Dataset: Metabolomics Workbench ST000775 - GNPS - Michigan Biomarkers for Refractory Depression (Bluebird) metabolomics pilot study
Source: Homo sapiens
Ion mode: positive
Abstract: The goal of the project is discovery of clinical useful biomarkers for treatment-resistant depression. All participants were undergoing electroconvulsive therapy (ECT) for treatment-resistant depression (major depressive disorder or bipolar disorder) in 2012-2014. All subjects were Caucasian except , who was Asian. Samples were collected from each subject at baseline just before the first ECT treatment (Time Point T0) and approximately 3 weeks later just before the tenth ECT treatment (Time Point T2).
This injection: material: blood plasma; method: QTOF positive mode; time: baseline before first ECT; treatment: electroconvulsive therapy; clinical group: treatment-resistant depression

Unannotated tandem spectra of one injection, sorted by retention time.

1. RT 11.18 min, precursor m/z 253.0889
[253.0892, 11] [195.0362, 100] [193.0011, 1] [152.9891, 3] [150.9570, 1]
[134.9779, 5] [116.9686, 68] [114.9530, 2] [88.9380, 3] [59.0633, 40]

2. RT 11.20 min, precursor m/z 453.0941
[453.0890, 28] [436.3481, 1] [381.8629, 1] [367.9677, 1] [259.1414, 3]
[259.0636, 100] [217.1065, 3] [217.0190, 27] [195.0393, 1]

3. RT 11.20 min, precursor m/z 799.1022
[799.0994, 19] [781.0942, 2] [605.0751, 35] [587.0651, 3] [524.4717, 1]
[411.0453, 100] [409.7413, 1] [393.0315, 3] [369.3491, 1] [217.0177, 68]

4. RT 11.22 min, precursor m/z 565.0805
[565.0806, 6] [371.0540, 100] [369.8727, 1] [353.0468, 3] [329.0074, 14]
[310.9973, 6] [295.0036, 2] [268.9501, 3] [195.0356, 28] [161.0338, 1]
[116.9683, 3]

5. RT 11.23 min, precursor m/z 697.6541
[697.6468, 100] [680.4297, 14] [680.4120, 4] [662.6237, 10] [638.1554, 49]
[637.2819, 6] [615.4785, 6] [594.1566, 15] [582.5443, 54] [580.5351, 12]
[552.5178, 5] [521.1425, 8] [398.3876, 70] [397.3769, 53] [386.3681, 4]
[370.3577, 11] [369.3506, 12] [59.0633, 49]

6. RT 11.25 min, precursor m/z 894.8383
[894.8376, 100] [859.7120, 3] [809.6021, 1] [700.5021, 1] [663.6411, 2]
[649.6108, 10] [635.5923, 9] [621.5825, 16] [607.5684, 6] [593.5471, 9]
[579.5295, 2] [565.5278, 2] [565.5087, 1] [551.4986, 2] [537.4949, 2]
[523.4686, 3] [509.4525, 4] [495.4371, 2]

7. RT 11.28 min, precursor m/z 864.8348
[864.8279, 79] [847.8070, 18] [605.5447, 3] [593.5842, 4] [591.5673, 100]
[579.5333, 5] [577.5143, 17] [565.5517, 82] [563.5353, 25]

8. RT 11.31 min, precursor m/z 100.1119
[100.1138, 64] [83.0873, 75] [55.0573, 100] [53.0414, 3]

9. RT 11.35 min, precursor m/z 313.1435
[313.1434, 40] [296.1857, 15] [295.0891, 2] [295.0768, 12] [284.1011, 8]
[269.0296, 20] [267.0887, 4] [226.9846, 8] [209.0153, 2] [205.0878, 20]
[187.0303, 12] [149.0244, 100] [131.0875, 2] [121.0338, 2] [105.0291, 9]
[91.0547, 64] [59.0650, 3] [57.0800, 2]

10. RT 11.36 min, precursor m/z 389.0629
[389.0682, 7] [371.0557, 21] [329.0099, 1] [195.0369, 100] [152.9898, 3]
[134.9797, 4] [116.9687, 29]

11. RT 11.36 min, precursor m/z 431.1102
[431.1082, 11] [237.0838, 100] [195.0365, 71] [165.0921, 2] [152.9905, 1]
[134.9784, 3] [116.9684, 15]

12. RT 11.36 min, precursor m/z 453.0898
[453.0919, 20] [411.1485, 2] [259.0655, 100] [217.0165, 29] [195.0347, 1]

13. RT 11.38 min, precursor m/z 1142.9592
[1142.9587, 21] [1125.9325, 26] [1107.9269, 4] [1107.8887, 1] [739.5927, 2]
[462.3948, 1] [445.3664, 37] [429.3727, 100] [369.3516, 3]

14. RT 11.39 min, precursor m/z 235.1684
[235.1677, 100] [218.1098, 5] [217.1271, 3] [217.0192, 13] [193.0218, 26]
[179.1070, 16] [175.9754, 3] [158.0123, 5] [157.0000, 10] [156.0718, 2]
[133.9693, 6] [132.9625, 6] [130.9816, 3] [128.9688, 5] [114.9534, 11]
[108.9251, 2] [98.9773, 5] [57.0728, 5]

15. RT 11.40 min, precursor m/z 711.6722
[711.6714, 100] [693.7072, 2] [607.5856, 1] [445.3650, 8] [427.3421, 15]
[370.3423, 5] [369.3429, 13] [341.2971, 1] [195.0317, 6] [165.0986, 1]
[59.0628, 35]

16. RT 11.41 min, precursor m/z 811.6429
[809.2344, 5] [794.6379, 9] [769.6250, 5] [769.5764, 10] [752.5117, 6]
[752.3282, 5] [751.5850, 100] [617.1812, 24] [552.5015, 16] [551.5092, 8]
[538.4966, 15] [538.4807, 6] [537.4744, 12] [524.4603, 10] [383.2433, 22]
[369.3520, 90] [323.2171, 15] [184.0730, 49]

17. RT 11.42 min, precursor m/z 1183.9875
[1183.9899, 100] [1125.9269, 1] [504.4326, 1] [503.4184, 3] [445.3665, 32]
[430.3792, 2] [429.3715, 88] [427.3551, 1] [165.0904, 1]

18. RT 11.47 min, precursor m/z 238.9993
[239.0009, 100] [221.1532, 6] [197.0398, 55] [196.0423, 33] [196.0302, 5]
[195.0334, 5] [180.9847, 14] [163.0725, 28] [134.9786, 7] [123.0463, 4]
[121.0646, 5] [118.9691, 5] [117.9730, 38] [116.9669, 46] [105.0333, 20]
[88.9392, 6] [80.9506, 6] [77.0401, 7]

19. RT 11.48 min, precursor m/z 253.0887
[253.0887, 14] [195.0365, 100] [193.0016, 2] [152.9878, 3] [134.9792, 7]
[116.9686, 80] [114.9536, 3] [88.9381, 3] [59.0633, 48]

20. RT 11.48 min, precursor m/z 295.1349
[295.1359, 4] [237.0835, 99] [196.0401, 3] [195.0366, 100] [152.9884, 2]
[134.9787, 7] [116.9684, 57] [114.9520, 1] [88.9375, 1] [59.0635, 1]

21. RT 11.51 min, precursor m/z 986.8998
[986.9019, 100] [969.9015, 1] [969.8287, 1] [793.2036, 1] [715.6567, 2]
[713.6576, 2] [713.6204, 3] [691.6557, 2] [689.6873, 2] [689.6396, 12]
[688.6364, 2] [687.6624, 1] [687.6263, 16] [685.5983, 2] [603.5167, 2]
[601.5193, 9] [575.4974, 3] [549.4786, 1]

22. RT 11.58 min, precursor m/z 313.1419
[313.1419, 18] [296.1939, 6] [295.1668, 3] [295.0917, 14] [284.0900, 9]
[269.0330, 21] [256.0965, 7] [253.0345, 4] [249.1589, 4] [239.0734, 4]
[232.9355, 4] [226.9857, 7] [205.0838, 21] [187.0309, 7] [149.0237, 100]
[105.0295, 17] [91.0551, 79] [59.0632, 6]

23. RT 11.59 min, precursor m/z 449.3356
[449.3394, 100] [389.0934, 5] [388.9933, 6] [368.3334, 8] [328.9794, 6]
[328.9208, 5] [318.9851, 5] [293.0007, 7] [255.2732, 5] [254.9829, 7]
[254.0895, 6] [240.9373, 5] [238.9964, 5] [232.9812, 7] [217.0146, 5]
[196.0419, 8] [195.0361, 36] [59.0631, 73]

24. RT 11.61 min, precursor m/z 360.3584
[360.3629, 100] [343.1535, 9] [343.1233, 5] [325.1136, 30] [289.0906, 10]
[268.2974, 6] [259.0802, 6] [240.2676, 5] [217.0187, 8] [180.0855, 6]
[163.0683, 91] [145.0496, 50] [127.0389, 47] [119.0854, 14] [105.0337, 11]
[97.0288, 8] [85.0301, 21] [69.0352, 5]

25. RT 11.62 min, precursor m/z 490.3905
[490.3887, 100] [473.2584, 4] [455.3305, 14] [432.2802, 7] [432.1214, 9]
[405.0666, 5] [369.9919, 4] [327.2973, 11] [296.1369, 16] [253.0890, 7]
[238.0868, 55] [237.0823, 58] [196.0418, 14] [195.0336, 30] [133.0879, 4]
[116.9680, 8] [100.1140, 49] [59.0628, 4]

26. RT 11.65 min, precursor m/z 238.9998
[239.0007, 100] [224.1202, 3] [197.0412, 65] [196.0392, 20] [195.0378, 9]
[180.9807, 11] [163.0896, 5] [163.0749, 32] [152.8895, 4] [118.9777, 4]
[117.9717, 22] [116.9678, 59] [114.9539, 5] [105.0337, 20] [100.9793, 3]
[88.9377, 6] [80.9500, 9] [59.0527, 4]

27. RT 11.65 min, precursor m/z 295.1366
[295.1360, 4] [237.0831, 99] [196.0395, 3] [195.0359, 100] [152.9889, 2]
[134.9787, 7] [116.9684, 58] [114.9533, 2] [59.0634, 2]

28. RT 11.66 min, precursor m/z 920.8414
[920.8383, 81] [903.8288, 1] [860.5891, 2] [649.6088, 1] [649.5799, 2]
[647.6458, 1] [647.5771, 12] [623.5708, 100] [621.6257, 1] [621.5487, 1]
[541.5002, 2] [535.4617, 1] [459.4216, 1] [369.3508, 12] [367.3357, 3]
[257.2257, 1] [201.1658, 1]

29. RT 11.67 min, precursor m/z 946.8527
[946.8555, 94] [929.8328, 1] [675.6371, 2] [673.6453, 2] [649.5869, 100]
[647.5776, 25] [646.6158, 3] [645.5696, 1] [499.4510, 1] [485.4404, 1]
[369.3466, 5] [215.1796, 1]

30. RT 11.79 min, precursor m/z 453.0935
[453.0935, 32] [436.3687, 1] [259.0635, 100] [217.0179, 31]

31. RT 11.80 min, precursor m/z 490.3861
[473.3268, 20] [455.3268, 14] [432.1298, 22] [432.1070, 14] [429.9909, 8]
[413.3337, 7] [387.0605, 7] [296.1383, 32] [295.1418, 8] [238.0865, 89]
[237.0828, 100] [217.0122, 8] [196.0386, 35] [195.0361, 60] [117.9733, 9]
[116.9722, 20] [100.1120, 79] [83.0869, 8]

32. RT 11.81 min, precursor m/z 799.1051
[799.1033, 17] [605.0700, 33] [587.0635, 4] [411.0464, 100] [393.0359, 4]
[217.0180, 60]

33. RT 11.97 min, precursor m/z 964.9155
[964.9211, 100] [882.7660, 1] [879.7360, 2] [719.6880, 4] [705.6697, 3]
[691.6561, 37] [677.6403, 3] [663.6266, 15] [635.5992, 1] [607.5847, 1]
[607.5605, 2] [579.5321, 11] [565.5251, 1] [565.5051, 1] [551.5026, 10]
[537.4810, 1] [523.4625, 1]

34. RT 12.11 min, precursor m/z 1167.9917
[1167.9918, 100] [1151.1022, 1] [1109.9430, 2] [894.8593, 1] [868.8440, 1]
[721.6246, 1] [503.4167, 5] [488.4300, 1] [487.4237, 1] [445.3654, 37]
[430.3780, 3] [429.3711, 87] [427.3551, 1] [369.3505, 1] [165.0906, 1]

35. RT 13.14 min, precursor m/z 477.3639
[477.3678, 100] [460.2863, 19] [442.3120, 13] [419.0104, 12] [417.0569, 60]
[416.9760, 12] [391.0034, 17] [372.9913, 19] [365.1090, 12] [314.9914, 16]
[283.2242, 19] [283.1624, 14] [269.0334, 18] [259.0608, 14] [223.0228, 11]
[217.0187, 32] [195.0347, 32] [59.0630, 35]

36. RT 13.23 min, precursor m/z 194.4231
[177.1118, 3] [177.0899, 3] [166.1319, 2] [159.0808, 5] [158.0107, 4]
[152.9894, 4] [135.0919, 7] [135.0444, 6] [134.9780, 8] [133.9707, 5]
[116.9683, 100] [114.9539, 13] [107.0518, 3] [98.9763, 4] [97.9922, 2]
[92.9327, 2] [90.9166, 4] [88.9376, 13]

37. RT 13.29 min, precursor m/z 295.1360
[295.1377, 4] [237.0836, 100] [196.0396, 3] [195.0362, 100] [152.9894, 2]
[134.9786, 7] [116.9684, 57] [114.9519, 1] [59.0627, 1]

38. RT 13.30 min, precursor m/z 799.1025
[799.0987, 20] [781.0791, 1] [605.0731, 31] [587.0586, 5] [411.0462, 100]
[393.0362, 2] [217.0178, 61]

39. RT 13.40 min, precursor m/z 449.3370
[449.3377, 100] [405.0243, 4] [388.9810, 4] [388.9590, 4] [388.9205, 5]
[387.0913, 9] [368.3370, 3] [361.0271, 5] [329.0174, 5] [293.0018, 6]
[272.9694, 5] [255.0921, 6] [239.0003, 4] [232.9791, 5] [217.0232, 5]
[196.0390, 6] [195.0357, 20] [59.0632, 69]

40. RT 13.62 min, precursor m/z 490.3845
[490.3834, 100] [473.2936, 7] [455.3536, 5] [455.3314, 7] [432.1110, 16]
[430.0439, 8] [429.9649, 4] [342.0031, 5] [296.1384, 19] [295.1321, 7]
[254.0916, 4] [253.0868, 4] [238.0851, 76] [237.0834, 56] [196.0385, 25]
[195.0352, 47] [116.9678, 9] [100.1129, 51]

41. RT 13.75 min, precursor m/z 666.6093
[666.6177, 36] [649.5637, 3] [649.4136, 2] [631.5514, 2] [606.9879, 2]
[369.3503, 100] [368.1777, 1] [311.2932, 2] [259.2459, 1] [215.1797, 1]
[175.1503, 1] [161.1312, 2] [147.1174, 2] [135.1163, 1] [133.1015, 1]

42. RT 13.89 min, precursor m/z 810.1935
[810.2033, 82] [749.9892, 1] [616.1750, 100] [557.1718, 3] [537.4895, 1]
[184.0744, 4]

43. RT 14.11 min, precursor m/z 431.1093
[431.1111, 9] [237.0826, 100] [195.0354, 71] [152.9871, 1] [134.9779, 3]
[116.9681, 17]

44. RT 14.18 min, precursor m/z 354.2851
[354.2842, 100] [337.2584, 3] [319.2645, 2] [294.0070, 8] [293.0057, 3]
[251.9956, 2] [234.0090, 2] [233.9873, 8] [232.9831, 7] [195.0380, 3]
[175.1329, 28] [163.1320, 5] [148.8887, 4] [119.0693, 2] [103.0769, 47]
[101.0956, 2] [87.0460, 5] [59.0519, 9]

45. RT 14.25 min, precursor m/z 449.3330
[405.0209, 5] [389.0089, 6] [388.9796, 7] [387.0874, 7] [361.0304, 12]
[344.9950, 7] [279.0067, 5] [263.0195, 5] [255.0957, 9] [254.9871, 6]
[238.9979, 9] [232.9809, 7] [217.0192, 6] [197.0421, 7] [196.0399, 6]
[195.0349, 23] [116.9682, 6] [59.0630, 100]

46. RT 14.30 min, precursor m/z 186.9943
[186.9943, 33] [172.1062, 1] [169.9676, 36] [169.1180, 4] [145.9688, 3]
[128.1102, 2] [127.9564, 27] [127.0901, 4] [127.0724, 1] [123.0789, 1]
[113.9435, 2] [105.0287, 2] [104.9928, 100] [85.9472, 4] [79.0544, 1]
[67.9358, 1]

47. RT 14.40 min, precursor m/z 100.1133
[100.1132, 65] [83.0871, 79] [59.0617, 1] [55.0572, 100] [53.0414, 4]

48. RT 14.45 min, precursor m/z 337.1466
[337.1455, 25] [279.0932, 100] [278.0294, 4] [277.0226, 16] [276.9585, 6]
[254.9808, 9] [238.0866, 12] [237.0831, 9] [232.9739, 8] [216.9490, 9]
[201.0463, 22] [196.0405, 6] [195.0363, 17] [174.9246, 4] [143.1184, 5]
[116.9687, 6] [104.9928, 3] [59.0627, 29]

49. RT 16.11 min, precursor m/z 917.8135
[917.8209, 100] [852.5014, 2] [832.6093, 1] [822.4847, 2] [723.6147, 4]
[723.4938, 1] [195.0318, 1] [59.0634, 5]

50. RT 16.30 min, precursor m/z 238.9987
[239.0003, 100] [197.0416, 66] [196.0384, 26] [195.0361, 6] [180.9777, 17]
[179.1146, 2] [163.0758, 41] [160.9847, 5] [134.9781, 3] [118.9756, 6]
[117.9711, 26] [116.9680, 70] [114.9518, 3] [105.0348, 21] [88.9372, 7]
[80.9487, 12] [77.0415, 4] [59.0515, 5]

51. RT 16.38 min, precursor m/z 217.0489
[158.0127, 80] [157.0199, 9] [98.9755, 100] [97.9919, 4] [71.9545, 3]
[54.9883, 4]

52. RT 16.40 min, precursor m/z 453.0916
[453.0907, 28] [371.1562, 1] [259.0642, 100] [217.0173, 31]

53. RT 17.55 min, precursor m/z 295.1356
[295.1360, 4] [237.0832, 100] [196.0396, 2] [195.0361, 99] [152.9891, 2]
[134.9786, 6] [116.9684, 57] [114.9523, 2] [88.9374, 1] [59.0629, 1]

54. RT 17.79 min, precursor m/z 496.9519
[496.9555, 100] [437.0380, 5] [437.0082, 8] [436.9602, 9] [436.9401, 20]
[414.9792, 17] [414.9492, 25] [392.9014, 6] [377.0585, 8] [377.0201, 5]
[376.9897, 14] [376.9644, 5] [376.9136, 8] [338.9663, 40] [332.9262, 16]
[316.9011, 7] [274.9755, 6] [256.9642, 29]

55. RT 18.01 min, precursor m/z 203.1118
[203.1128, 32] [185.0916, 14] [173.1065, 6] [167.0808, 13] [161.0627, 13]
[155.0833, 11] [143.0559, 83] [143.0356, 7] [143.0187, 31] [125.0675, 11]
[119.0177, 14] [111.0041, 14] [102.9641, 9] [101.9718, 11] [101.0090, 100]
[96.0693, 6] [95.0588, 5] [82.9985, 93]

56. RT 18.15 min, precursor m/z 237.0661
[219.0922, 1] [219.0524, 2] [195.0354, 96] [177.0111, 2] [159.0324, 7]
[158.9966, 13] [152.9883, 3] [134.9783, 9] [116.9683, 100] [114.9518, 5]
[98.9759, 22] [92.9327, 1] [88.9377, 7]

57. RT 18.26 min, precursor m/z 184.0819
[184.0853, 19] [161.0701, 7] [161.0630, 3] [143.0552, 39] [143.0197, 11]
[142.9787, 4] [142.0350, 9] [133.0114, 2] [126.0910, 4] [125.1028, 9]
[124.0243, 55] [119.0241, 3] [119.0177, 4] [111.0057, 15] [101.9470, 3]
[101.0087, 88] [84.0789, 3] [82.9989, 100]

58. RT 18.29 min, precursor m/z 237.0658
[219.0911, 2] [219.0555, 3] [219.0163, 1] [195.0352, 95] [177.0422, 1]
[177.0081, 2] [159.0326, 7] [158.9954, 14] [152.9899, 4] [134.9791, 10]
[116.9687, 100] [114.9537, 5] [98.9762, 27] [92.9320, 2] [88.9369, 8]

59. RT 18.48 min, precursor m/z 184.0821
[167.0746, 3] [161.0669, 8] [149.0642, 3] [143.0553, 30] [143.0347, 2]
[143.0209, 8] [142.0470, 2] [142.0396, 4] [126.0932, 2] [125.1057, 7]
[124.0258, 58] [119.0218, 3] [111.0056, 15] [101.9445, 2] [101.0086, 47]
[98.9846, 4] [83.0873, 2] [82.9988, 100]

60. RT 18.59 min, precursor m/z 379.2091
[318.9964, 6] [276.9752, 4] [275.0104, 7] [274.9784, 2] [260.9612, 2]
[258.9618, 37] [257.9671, 4] [256.9993, 14] [256.9639, 24] [232.9662, 8]
[216.9505, 3] [214.9533, 100] [198.9586, 3] [196.9431, 14] [172.9426, 8]
[154.9332, 10] [149.0234, 3] [98.9770, 3]

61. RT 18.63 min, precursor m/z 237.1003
[219.0878, 1] [219.0541, 2] [195.0346, 100] [159.0326, 7] [158.9960, 11]
[152.9887, 3] [134.9781, 9] [116.9682, 99] [114.9522, 5] [98.9761, 20]
[92.9322, 1] [88.9376, 7]

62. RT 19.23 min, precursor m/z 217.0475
[176.0245, 3] [175.9902, 2] [174.9357, 2] [173.0809, 5] [158.0123, 53]
[157.0178, 27] [155.0688, 4] [118.0905, 2] [116.9850, 3] [114.9218, 3]
[98.9758, 100] [97.9951, 4] [71.9520, 5] [59.0643, 2] [54.9883, 4]

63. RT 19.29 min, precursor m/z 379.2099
[318.9999, 6] [318.9711, 4] [280.0968, 3] [276.9664, 3] [275.0099, 8]
[274.9769, 2] [258.9622, 26] [257.9687, 3] [257.0001, 12] [256.9644, 22]
[232.9642, 8] [214.9535, 100] [198.9606, 3] [196.9433, 9] [172.9424, 9]
[154.9320, 9] [149.0232, 5] [98.9760, 3]

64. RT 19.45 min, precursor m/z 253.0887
[253.0902, 10] [236.1641, 1] [195.0355, 100] [152.9901, 2] [134.9796, 5]
[116.9685, 72] [114.9523, 2] [88.9379, 3] [59.0632, 35]

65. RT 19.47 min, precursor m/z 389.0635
[389.0642, 8] [371.0548, 19] [328.9976, 2] [195.0355, 100] [152.9877, 2]
[134.9793, 4] [116.9680, 28]

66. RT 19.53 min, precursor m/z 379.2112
[319.0006, 8] [318.9714, 2] [280.0991, 3] [276.9616, 5] [275.0106, 7]
[260.9601, 2] [258.9610, 31] [257.9711, 4] [257.0005, 14] [256.9652, 22]
[232.9643, 8] [214.9539, 100] [198.9600, 3] [196.9434, 13] [172.9452, 9]
[154.9325, 10] [149.0237, 6] [98.9780, 2]
